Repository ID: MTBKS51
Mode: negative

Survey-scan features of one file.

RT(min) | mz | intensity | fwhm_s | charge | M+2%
4.57 | 473.155 | 3.0e1 | 3 | - | -
4.57 | 934.245 | 2.7e1 | 4 | - | -
4.57 | 501.133 | 1.8e1 | 5 | - | -
4.57 | 115.920 | 1.7e1 | 20 | - | -
4.58 | 929.231 | 2.6e1 | 4 | - | -
4.59 | 414.090 | 4.8e1 | 3 | - | -
4.59 | 1056.237 | 1.9e1 | 4 | - | -
4.60 | 713.015 | 2.1e1 | 3 | - | -
4.61 | 693.119 | 4.2e1 | 4 | - | -
4.61 | 687.071 | 3.6e1 | 4 | - | -
4.61 | 728.042 | 3.3e1 | 3 | - | -
4.61 | 668.039 | 2.8e1 | 4 | - | -
4.61 | 745.071 | 1.8e1 | 4 | - | -
4.61 | 897.288 | 1.2e1 | 5 | - | -
4.62 | 695.091 | 7.0e1 | 3 | - | -
4.62 | 665.132 | 6.0e1 | 3 | - | -
4.62 | 893.181 | 3.5e1 | 3 | - | -
4.62 | 702.019 | 3.2e1 | 6 | - | -
4.62 | 661.117 | 2.1e1 | 5 | - | -
4.62 | 765.041 | 2.1e1 | 5 | - | -
4.62 | 724.058 | 1.9e1 | 4 | - | -
4.63 | 685.076 | 5.9e1 | 4 | - | -
4.63 | 672.070 | 3.5e1 | 3 | - | -
4.63 | 704.030 | 2.9e1 | 3 | - | -
4.63 | 630.571 | 2.4e1 | 3 | - | -
4.63 | 132.869 | 7.1e0 | 5 | - | -
4.63 | 734.065 | 7.1e0 | 6 | - | -
4.63 | 781.291 | 6.2e1 | 3 | - | -
4.64 | 828.234 | 6.6e1 | 3 | - | -
4.64 | 480.067 | 2.0e1 | 3 | - | -
4.65 | 206.080 | 5.4e1 | 4 | - | -
4.65 | 618.104 | 4.3e1 | 4 | - | -
4.65 | 183.014 | 2.1e1 | 34 | - | -
4.65 | 797.271 | 1.8e1 | 4 | - | -
4.65 | 591.277 | 1.5e1 | 6 | - | -
4.66 | 427.198 | 3.4e1 | 3 | - | -
4.66 | 147.044 | 1.6e1 | 3 | - | -
4.67 | 474.147 | 5.4e1 | 4 | - | -
4.67 | 537.158 | 1.6e1 | 3 | - | -
4.68 | 103.918 | 1.0e1 | 6 | - | -
4.69 | 359.148 | 5.8e1 | 3 | - | -
4.69 | 621.128 | 2.3e1 | 3 | - | -
4.69 | 360.158 | 1.5e1 | 2 | - | -
4.69 | 559.180 | 9.1e0 | 4 | - | -
4.70 | 134.865 | 9.7e0 | 4 | - | -
4.70 | 134.985 | 9.1e0 | 5 | - | -
4.71 | 510.176 | 2.2e1 | 4 | - | -
4.71 | 117.924 | 1.1e1 | 7 | - | -
4.72 | 103.915 | 1.2e1 | 4 | - | -
4.73 | 667.186 | 2.3e1 | 5 | - | -
4.73 | 173.867 | 7.1e0 | 6 | - | -
4.74 | 454.016 | 3.3e1 | 3 | - | -
4.74 | 555.205 | 9.1e0 | 8 | - | -
4.75 | 611.171 | 9.1e0 | 4 | - | -
4.76 | 437.210 | 1.2e1 | 5 | - | -
4.76 | 101.941 | 9.8e0 | 7 | - | -
4.77 | 372.037 | 9.1e0 | 5 | - | -
4.77 | 125.873 | 6.5e0 | 4 | - | -
4.78 | 477.065 | 3.4e1 | 6 | - | -
4.78 | 585.190 | 3.2e1 | 5 | - | -
4.79 | 595.199 | 5.0e1 | 4 | - | -
4.79 | 544.003 | 2.0e1 | 4 | - | -
4.79 | 485.018 | 9.1e0 | 5 | - | -
4.79 | 389.125 | 5.0e1 | 3 | - | -
4.79 | 134.991 | 9.1e0 | 4 | - | -
4.80 | 542.005 | 3.0e1 | 4 | - | -
4.80 | 519.091 | 6.1e0 | 4 | - | -
4.81 | 193.052 | 2.5e1 | 2 | - | -
4.81 | 604.048 | 1.8e1 | 2 | - | -
4.81 | 134.867 | 1.1e1 | 2 | - | -
4.82 | 103.921 | 1.2e1 | 6 | - | -
4.83 | 132.865 | 7.1e0 | 7 | - | -
4.84 | 649.177 | 2.6e1 | 4 | - | -
4.85 | 306.075 | 2.4e1 | 5 | - | -
4.85 | 170.831 | 1.6e1 | 3 | - | -
4.86 | 565.195 | 2.6e1 | 2 | - | -
4.86 | 117.926 | 7.1e0 | 3 | - | -
4.88 | 481.991 | 2.7e1 | 4 | - | -
4.88 | 917.227 | 1.8e1 | 3 | - | -
4.88 | 379.024 | 1.5e1 | 4 | - | -
4.89 | 800.105 | 6.4e1 | 4 | - | -
4.89 | 428.965 | 3.7e1 | 5 | - | -
4.89 | 170.835 | 3.4e1 | 4 | - | -
4.89 | 193.050 | 3.4e1 | 5 | - | -
4.89 | 1475.126 | 1.3e1 | 4 | - | -
4.89 | 841.001 | 1.1e1 | 5 | - | -
4.89 | 405.998 | 9.1e0 | 4 | - | -
4.90 | 147.044 | 6.5e1 | 3 | - | -
4.90 | 1075.145 | 6.4e1 | 3 | - | -
4.90 | 745.050 | 6.2e1 | 3 | - | -
4.90 | 1057.180 | 4.7e1 | 3 | - | -
4.90 | 166.060 | 4.3e1 | 4 | - | -
4.90 | 719.092 | 3.6e1 | 6 | - | -
4.90 | 1465.129 | 3.1e1 | 4 | - | -
4.90 | 1094.129 | 3.0e1 | 4 | - | -
4.90 | 563.125 | 2.8e1 | 4 | - | -
4.90 | 474.135 | 2.6e1 | 2 | - | -
4.90 | 746.065 | 2.4e1 | 7 | - | -
4.90 | 918.203 | 1.8e1 | 4 | - | -
4.90 | 490.951 | 1.7e1 | 4 | - | -
4.90 | 1129.083 | 1.4e1 | 5 | - | -
4.90 | 421.988 | 7.1e1 | 7 | - | -
4.90 | 748.042 | 5.0e1 | 4 | - | -
4.90 | 437.979 | 4.2e1 | 5 | - | -
4.90 | 1076.161 | 3.3e1 | 3 | - | -
4.90 | 562.132 | 3.1e1 | 4 | - | -
4.90 | 780.041 | 2.7e1 | 3 | - | -
4.90 | 135.046 | 2.5e1 | 3 | - | -
4.90 | 712.124 | 2.2e1 | 3 | - | -
4.90 | 195.065 | 1.1e1 | 4 | - | -
4.91 | 1070.132 | 6.4e1 | 3 | 1 | -
4.91 | 338.063 | 5.7e1 | 4 | - | -
4.91 | 711.134 | 5.4e1 | 5 | - | -
4.91 | 207.027 | 4.1e1 | 4 | - | -
4.91 | 518.146 | 4.1e1 | 5 | - | -
4.91 | 342.106 | 3.8e1 | 4 | - | -
4.91 | 1466.154 | 2.9e1 | 4 | - | -
4.91 | 617.058 | 2.9e1 | 5 | - | -
4.91 | 771.044 | 2.6e1 | 2 | - | -
4.91 | 150.029 | 2.5e1 | 4 | - | -
4.91 | 203.072 | 2.3e1 | 4 | - | -
4.91 | 858.997 | 1.9e1 | 3 | - | -
4.91 | 1092.104 | 1.5e1 | 2 | - | -
4.91 | 574.825 | 1.4e1 | 3 | - | -
4.92 | 766.037 | 4.8e1 | 9 | 1 | -
4.92 | 739.062 | 4.4e1 | 4 | - | -
4.92 | 831.989 | 3.7e1 | 4 | - | -
4.92 | 696.142 | 2.2e1 | 3 | - | -
4.92 | 814.979 | 1.5e1 | 3 | - | -
4.92 | 600.923 | 1.4e1 | 5 | - | -
4.92 | 833.973 | 1.1e1 | 2 | - | -
4.93 | 455.041 | 4.7e1 | 8 | - | -
4.93 | 467.169 | 3.2e1 | 4 | - | -
4.93 | 384.989 | 2.0e1 | 3 | - | -
4.93 | 555.921 | 1.8e1 | 5 | - | -
4.93 | 397.963 | 9.5e0 | 3 | - | -
4.95 | 433.102 | 1.8e1 | 4 | - | -
4.96 | 948.256 | 3.9e1 | 5 | - | -
4.96 | 785.992 | 2.4e1 | 2 | - | -
4.96 | 1063.214 | 2.2e1 | 4 | - | -
4.97 | 533.167 | 4.7e1 | 5 | - | -
4.97 | 739.045 | 2.1e1 | 3 | - | -
4.97 | 478.080 | 2.0e1 | 3 | - | -
4.97 | 150.026 | 1.5e1 | 3 | - | -
4.98 | 526.008 | 5.1e1 | 4 | - | -
4.98 | 420.989 | 4.3e1 | 4 | - | -
4.98 | 134.021 | 3.3e1 | 4 | - | -
4.98 | 437.973 | 2.1e1 | 5 | - | -
4.98 | 399.091 | 2.1e1 | 4 | - | -
4.98 | 1126.057 | 1.9e1 | 4 | - | -
4.98 | 115.917 | 1.4e1 | 6 | - | -
4.98 | 774.041 | 1.0e1 | 5 | - | -
4.99 | 704.098 | 5.9e1 | 3 | - | -
4.99 | 143.952 | 2.9e1 | 3 | - | -
4.99 | 170.833 | 2.8e1 | 10 | - | -
4.99 | 518.132 | 2.5e1 | 2 | - | -
4.99 | 428.970 | 2.0e1 | 4 | - | -
4.99 | 750.045 | 9.1e0 | 4 | - | -
4.99 | 860.148 | 7.1e0 | 4 | - | -
5.00 | 445.119 | 4.8e1 | 3 | - | -
5.00 | 187.939 | 3.8e1 | 5 | - | -
5.00 | 813.311 | 3.4e1 | 5 | - | -
5.00 | 481.025 | 1.1e1 | 6 | - | -
5.01 | 705.271 | 1.4e1 | 4 | - | -
5.01 | 554.918 | 1.4e1 | 3 | - | -
5.01 | 153.057 | 1.1e1 | 6 | - | -
5.01 | 469.216 | 2.1e1 | 4 | - | -
5.02 | 172.832 | 2.2e1 | 16 | - | -
5.03 | 474.141 | 1.2e1 | 4 | - | -
5.04 | 170.836 | 2.1e1 | 4 | - | -
5.05 | 695.161 | 1.6e1 | 2 | - | -
5.06 | 102.948 | 2.8e1 | 26 | - | -
5.07 | 753.232 | 1.8e1 | 3 | - | -
5.07 | 389.124 | 1.6e1 | 6 | - | -
5.07 | 151.039 | 9.1e0 | 4 | - | -
5.07 | 618.288 | 8.5e0 | 4 | - | -
5.07 | 162.840 | 7.1e0 | 5 | - | -
5.07 | 519.184 | 5.8e1 | 4 | - | -
5.08 | 674.188 | 1.4e1 | 4 | - | -
5.09 | 617.276 | 3.2e1 | 4 | - | -
5.09 | 103.919 | 1.2e1 | 7 | - | -
5.10 | 860.172 | 1.9e1 | 3 | - | -
5.11 | 807.259 | 5.5e1 | 5 | - | -
5.11 | 119.051 | 1.0e1 | 2 | - | -
5.12 | 635.200 | 2.1e1 | 5 | - | -
5.12 | 205.118 | 8.1e0 | 4 | - | -
5.12 | 679.130 | 3.5e1 | 6 | - | -
5.12 | 701.091 | 1.5e1 | 5 | - | -
5.12 | 162.840 | 7.1e0 | 5 | - | -
5.12 | 811.236 | 6.1e0 | 7 | - | -
5.13 | 658.116 | 1.3e1 | 3 | - | -
5.13 | 831.227 | 1.1e1 | 4 | - | -
5.14 | 619.238 | 5.9e1 | 4 | 1 | -
5.14 | 257.129 | 1.6e1 | 4 | - | -
5.16 | 898.128 | 5.0e1 | 4 | - | -
5.16 | 653.147 | 3.7e1 | 6 | - | -
5.17 | 450.086 | 5.4e1 | 5 | - | -
5.17 | 168.839 | 1.5e1 | 5 | - | -
5.18 | 170.829 | 1.8e1 | 4 | - | -
5.18 | 114.999 | 7.1e0 | 4 | - | -
5.18 | 899.128 | 3.4e1 | 2 | - | -
5.18 | 730.057 | 2.6e1 | 6 | - | -
5.18 | 654.149 | 1.6e1 | 5 | - | -
5.19 | 437.195 | 4.2e1 | 5 | - | -
5.19 | 678.134 | 3.6e1 | 8 | - | -
5.19 | 183.017 | 1.5e1 | 5 | - | -
5.19 | 125.873 | 1.1e1 | 4 | - | -
5.19 | 161.042 | 9.1e0 | 5 | - | -
5.20 | 570.105 | 2.6e1 | 3 | - | -
5.20 | 434.043 | 1.9e1 | 4 | - | -
5.20 | 473.201 | 1.9e1 | 4 | - | -
5.20 | 571.121 | 1.4e1 | 3 | - | -
5.20 | 793.278 | 1.3e1 | 7 | - | -
5.20 | 514.106 | 1.0e1 | 4 | - | -
5.20 | 262.850 | 9.0e0 | 4 | - | -
5.20 | 764.267 | 8.8e0 | 2 | - | -
5.22 | 137.008 | 5.0e1 | 51 | - | -
5.23 | 535.302 | 1.3e1 | 7 | - | -
5.23 | 103.922 | 1.0e1 | 7 | - | -
5.24 | 372.039 | 1.1e1 | 7 | - | -
5.24 | 724.214 | 1.0e1 | 5 | - | -
5.25 | 577.157 | 6.4e1 | 7 | - | -
5.25 | 172.832 | 2.1e1 | 6 | - | -
5.26 | 121.028 | 2.8e1 | 3 | - | -
5.27 | 577.003 | 3.5e1 | 2 | - | -
5.27 | 563.997 | 2.6e1 | 4 | - | -
5.27 | 941.213 | 1.5e1 | 4 | - | -
5.27 | 401.115 | 1.1e1 | 4 | - | -
5.28 | 481.082 | 4.7e1 | 4 | - | -
5.28 | 515.004 | 3.9e1 | 5 | - | -
5.28 | 414.092 | 3.6e1 | 5 | - | -
5.28 | 947.173 | 3.1e1 | 3 | - | -
5.28 | 949.170 | 2.2e1 | 4 | - | -
5.28 | 501.162 | 1.8e1 | 4 | - | -
5.28 | 981.103 | 1.7e1 | 3 | - | -
5.28 | 435.044 | 1.6e1 | 6 | - | -
5.28 | 633.247 | 1.5e1 | 5 | - | -
5.29 | 963.172 | 2.7e1 | 4 | - | -
5.29 | 679.137 | 1.9e1 | 7 | - | -
5.29 | 595.962 | 1.8e1 | 3 | - | -
5.29 | 1253.334 | 1.5e1 | 2 | - | -
5.29 | 615.234 | 1.3e1 | 5 | - | -
5.29 | 624.172 | 2.9e1 | 4 | - | -
5.29 | 482.072 | 2.7e1 | 5 | - | -
5.29 | 170.833 | 2.5e1 | 6 | - | -
5.29 | 782.278 | 1.2e1 | 4 | - | -
5.29 | 563.146 | 8.1e0 | 5 | - | -
5.30 | 133.013 | 2.2e1 | 4 | - | -
5.30 | 979.139 | 2.1e1 | 4 | - | -
5.31 | 781.300 | 3.1e1 | 3 | - | -
5.31 | 578.008 | 1.9e1 | 4 | - | -
5.32 | 492.097 | 8.1e0 | 4 | - | -
5.33 | 759.244 | 4.7e1 | 4 | - | -
5.33 | 223.056 | 3.1e1 | 4 | - | -
5.33 | 152.903 | 8.1e0 | 5 | - | -
5.34 | 677.138 | 6.3e1 | 6 | - | -
5.34 | 471.195 | 2.6e1 | 3 | - | -
5.34 | 469.197 | 1.6e1 | 5 | - | -
5.34 | 174.831 | 1.2e1 | 7 | - | -
5.36 | 415.189 | 1.2e1 | 3 | - | -
5.38 | 795.310 | 2.6e1 | 4 | - | -
5.38 | 134.987 | 1.2e1 | 5 | - | -
5.38 | 125.877 | 1.1e1 | 4 | - | -
5.38 | 206.971 | 1.1e1 | 8 | - | -
5.38 | 821.298 | 1.0e1 | 4 | - | -
5.39 | 654.147 | 6.7e1 | 4 | 1 | -
5.39 | 799.206 | 5.2e1 | 5 | - | -
5.39 | 146.939 | 1.4e1 | 9 | - | -
5.39 | 449.206 | 9.2e0 | 3 | - | -
5.39 | 372.042 | 6.1e0 | 5 | - | -
5.40 | 677.141 | 5.2e1 | 5 | - | -
5.40 | 417.156 | 6.7e1 | 5 | - | -
5.40 | 677.128 | 4.6e1 | 5 | - | -
5.40 | 179.111 | 2.3e1 | 5 | - | -
5.40 | 701.232 | 1.9e1 | 4 | - | -
5.40 | 466.197 | 6.1e0 | 7 | - | -
5.41 | 501.147 | 2.6e1 | 5 | - | -
5.42 | 215.029 | 1.3e1 | 5 | - | -
5.43 | 690.100 | 3.0e1 | 4 | - | -
5.43 | 736.088 | 2.9e1 | 4 | - | -
5.43 | 367.102 | 1.5e1 | 3 | - | -
5.45 | 691.082 | 3.0e1 | 5 | - | -
5.45 | 170.833 | 1.7e1 | 6 | - | -
5.46 | 737.094 | 1.7e1 | 5 | - | -
5.46 | 389.170 | 1.5e1 | 3 | - | -
5.47 | 387.140 | 2.7e1 | 5 | - | -
5.47 | 168.840 | 1.6e1 | 7 | - | -
5.48 | 745.262 | 1.9e1 | 4 | - | -
5.48 | 115.918 | 1.4e1 | 11 | - | -
5.48 | 162.980 | 7.1e0 | 4 | - | -
5.49 | 117.921 | 6.2e0 | 4 | - | -
5.50 | 789.232 | 3.0e1 | 7 | - | -
5.50 | 160.851 | 8.8e0 | 5 | - | -
5.50 | 659.295 | 2.5e1 | 5 | - | -
5.50 | 187.093 | 9.1e0 | 4 | - | -
5.53 | 102.951 | 1.9e1 | 9 | - | -
5.53 | 623.171 | 1.1e1 | 3 | - | -
5.53 | 775.256 | 9.1e0 | 3 | - | -
5.53 | 133.010 | 8.1e0 | 4 | - | -
5.54 | 172.830 | 1.9e1 | 9 | - | -
5.54 | 431.097 | 1.5e1 | 5 | - | -
5.55 | 127.869 | 1.4e1 | 6 | - | -
5.55 | 173.866 | 1.0e1 | 4 | - | -
5.56 | 102.948 | 2.4e1 | 12 | - | -
5.56 | 427.121 | 1.5e1 | 5 | - | -
5.56 | 117.928 | 1.1e1 | 6 | - | -
5.57 | 647.260 | 8.1e0 | 5 | - | -
5.57 | 174.868 | 7.8e0 | 5 | - | -
5.58 | 160.842 | 1.2e1 | 6 | - | -
5.58 | 103.924 | 1.1e1 | 5 | - | -
5.59 | 134.991 | 9.1e0 | 6 | - | -
5.60 | 112.982 | 7.1e0 | 4 | - | -
5.60 | 621.333 | 6.1e0 | 2 | - | -
5.61 | 146.940 | 1.1e1 | 7 | - | -
5.61 | 133.019 | 8.1e0 | 6 | - | -
5.61 | 125.873 | 1.3e1 | 3 | - | -
5.63 | 758.223 | 1.2e1 | 3 | - | -
5.64 | 100.935 | 8.2e0 | 6 | - | -
5.65 | 225.110 | 2.3e1 | 6 | - | -
5.65 | 146.935 | 1.1e1 | 4 | - | -
5.67 | 385.104 | 1.0e1 | 4 | - | -
5.67 | 174.879 | 1.0e1 | 4 | - | -
5.68 | 173.875 | 1.3e1 | 4 | - | -
5.68 | 136.871 | 7.1e0 | 5 | - | -
5.71 | 510.095 | 2.6e1 | 4 | - | -
5.72 | 663.268 | 4.0e1 | 6 | - | -
5.72 | 510.104 | 1.7e1 | 6 | - | -
5.72 | 631.230 | 1.6e1 | 4 | - | -
5.73 | 554.103 | 4.5e1 | 6 | - | -
5.73 | 170.831 | 2.3e1 | 8 | - | -
5.73 | 732.104 | 1.5e1 | 5 | - | -
5.73 | 853.024 | 1.5e1 | 5 | - | -
5.73 | 178.980 | 8.8e0 | 4 | - | -
5.73 | 600.105 | 7.1e0 | 5 | - | -
5.74 | 691.097 | 6.7e1 | 6 | - | -
5.74 | 693.089 | 3.8e1 | 4 | - | -
5.74 | 677.123 | 2.1e1 | 5 | - | -
5.74 | 647.268 | 1.9e1 | 5 | - | -
5.74 | 115.923 | 1.7e1 | 12 | - | -
5.74 | 639.140 | 1.1e1 | 4 | - | -
5.74 | 471.119 | 8.1e0 | 4 | - | -
5.74 | 739.078 | 8.1e0 | 5 | - | -
5.74 | 205.124 | 7.1e0 | 6 | - | -
5.75 | 555.111 | 2.7e1 | 5 | - | -
5.75 | 656.092 | 2.5e1 | 5 | - | -
5.75 | 587.239 | 2.2e1 | 5 | - | -
5.75 | 577.163 | 1.9e1 | 3 | - | -
5.75 | 699.086 | 1.6e1 | 3 | - | -
5.75 | 708.097 | 1.2e1 | 4 | - | -
5.75 | 385.161 | 7.1e0 | 5 | - | -
5.76 | 223.061 | 6.9e1 | 5 | - | -
5.76 | 663.259 | 3.8e1 | 5 | - | -
5.76 | 469.109 | 2.2e1 | 4 | - | -
5.76 | 613.160 | 2.1e1 | 5 | - | -
5.77 | 763.308 | 1.8e1 | 3 | - | -
5.78 | 807.304 | 7.1e1 | 5 | - | -
5.78 | 808.325 | 3.2e1 | 3 | - | -
5.78 | 115.919 | 1.8e1 | 11 | - | -
5.78 | 762.013 | 8.1e0 | 5 | - | -
5.78 | 681.221 | 7.1e0 | 5 | - | -
5.79 | 677.139 | 2.1e1 | 5 | - | -
5.80 | 127.876 | 1.0e1 | 8 | - | -
5.80 | 787.233 | 6.1e0 | 5 | - | -
5.81 | 145.927 | 1.1e1 | 5 | - | -
5.81 | 103.922 | 1.0e1 | 10 | - | -
5.84 | 102.948 | 2.3e1 | 17 | - | -
5.84 | 524.060 | 1.5e1 | 6 | - | -
5.85 | 427.162 | 2.0e1 | 4 | - | -
5.85 | 168.838 | 1.8e1 | 4 | - | -
5.85 | 521.329 | 1.6e1 | 7 | - | -
5.85 | 529.257 | 1.0e1 | 5 | - | -
5.86 | 803.273 | 2.3e1 | 4 | - | -
5.89 | 352.173 | 3.9e1 | 6 | - | -
5.89 | 819.272 | 1.8e1 | 7 | - | -
5.89 | 127.871 | 1.1e1 | 8 | - | -
5.89 | 162.987 | 8.2e0 | 9 | - | -
5.89 | 804.292 | 1.3e1 | 5 | - | -
5.90 | 427.155 | 2.2e1 | 4 | - | -
5.90 | 615.225 | 1.5e1 | 4 | - | -
5.91 | 100.933 | 1.2e1 | 7 | - | -
5.92 | 430.115 | 3.9e1 | 3 | - | -
5.92 | 583.257 | 3.2e1 | 5 | - | -
5.92 | 134.868 | 1.2e1 | 8 | - | -
5.92 | 700.167 | 1.0e1 | 4 | - | -
5.92 | 891.307 | 9.1e0 | 2 | - | -
5.93 | 519.315 | 3.4e1 | 4 | 1 | -
5.93 | 661.248 | 2.7e1 | 5 | 1 | -
5.93 | 687.182 | 9.8e0 | 4 | - | -
5.94 | 649.244 | 9.1e0 | 5 | - | -
5.94 | 466.197 | 2.5e1 | 6 | - | -
5.94 | 145.933 | 8.3e0 | 5 | - | -
5.95 | 172.831 | 2.4e1 | 6 | - | -
5.95 | 103.924 | 1.2e1 | 5 | - | -
5.96 | 645.251 | 4.1e1 | 7 | - | -
5.96 | 593.032 | 1.7e1 | 6 | - | -
5.97 | 601.257 | 3.0e1 | 5 | - | -
5.97 | 476.328 | 1.2e1 | 5 | - | -
5.97 | 183.010 | 1.1e1 | 4 | - | -
5.98 | 1009.140 | 6.3e1 | 5 | - | -
5.98 | 428.104 | 4.4e1 | 7 | - | -
